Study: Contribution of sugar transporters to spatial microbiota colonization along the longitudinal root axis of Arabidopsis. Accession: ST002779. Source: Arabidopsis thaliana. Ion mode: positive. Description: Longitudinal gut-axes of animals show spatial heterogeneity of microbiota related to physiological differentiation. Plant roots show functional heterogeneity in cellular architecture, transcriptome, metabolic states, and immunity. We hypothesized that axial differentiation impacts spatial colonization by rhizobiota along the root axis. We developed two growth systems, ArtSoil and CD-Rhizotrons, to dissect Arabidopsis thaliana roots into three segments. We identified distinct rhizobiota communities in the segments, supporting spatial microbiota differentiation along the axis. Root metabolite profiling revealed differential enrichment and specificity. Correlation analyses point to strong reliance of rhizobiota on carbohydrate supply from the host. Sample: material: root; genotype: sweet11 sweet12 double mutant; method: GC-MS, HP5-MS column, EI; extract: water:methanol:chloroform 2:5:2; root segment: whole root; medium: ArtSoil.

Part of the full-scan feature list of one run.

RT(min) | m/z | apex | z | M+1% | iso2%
23.06 | 371.1 | 1.3e3 | - | - | -
23.31 | 161.1 | 3.4e3 | - | - | -
23.31 | 121.1 | 4.4e3 | - | - | -
23.31 | 457.3 | 1.4e3 | - | - | -
23.31 | 122.0 | 1.3e3 | - | - | -
23.32 | 156.0 | 2.2e3 | - | - | -
23.32 | 95.1 | 5.4e3 | - | - | -
23.32 | 109.1 | 3.7e3 | - | - | -
23.32 | 107.1 | 3.6e3 | - | - | -
23.32 | 159.0 | 3.4e3 | - | - | -
23.32 | 130.1 | 2.8e3 | - | - | -
23.32 | 120.1 | 2.2e3 | - | - | -
23.32 | 162.0 | 1.3e3 | - | - | -
23.32 | 382.4 | 8.3e3 | 1 | 35 | 11
23.32 | 367.3 | 4.4e3 | 1 | 27 | -
23.32 | 145.0 | 3.9e3 | - | - | -
23.32 | 213.1 | 2.6e3 | - | - | -
23.32 | 261.2 | 2.6e3 | 1 | 28 | 21
23.32 | 215.1 | 1.6e3 | - | - | -
23.32 | 259.1 | 1.4e3 | - | - | -
23.32 | 181.0 | 1.3e3 | - | - | -
23.32 | 187.0 | 1.3e3 | - | - | -
23.32 | 247.1 | 1.2e3 | - | - | -
23.33 | 343.3 | 9.6e3 | 1 | 34 | 12
23.33 | 472.4 | 4.1e3 | 1 | 47 | -
23.33 | 123.0 | 2.4e3 | - | - | -
23.33 | 143.0 | 2.4e3 | - | - | -
23.33 | 160.0 | 2.3e3 | - | - | -
23.33 | 173.0 | 1.9e3 | - | - | -
23.33 | 155.0 | 1.9e3 | - | - | -
23.33 | 233.1 | 1.4e3 | - | - | -
23.33 | 93.0 | 2.7e3 | - | - | -
23.33 | 175.0 | 1.8e3 | - | - | -
23.33 | 137.0 | 2.1e3 | - | - | -
23.33 | 108.0 | 1.4e3 | - | - | -
23.33 | 243.0 | 1.3e3 | - | - | -
23.34 | 232.0 | 1.8e3 | - | - | -
23.34 | 139.0 | 1.5e3 | - | - | -
23.34 | 257.1 | 2.8e3 | - | - | -
23.34 | 203.1 | 1.7e3 | - | - | -
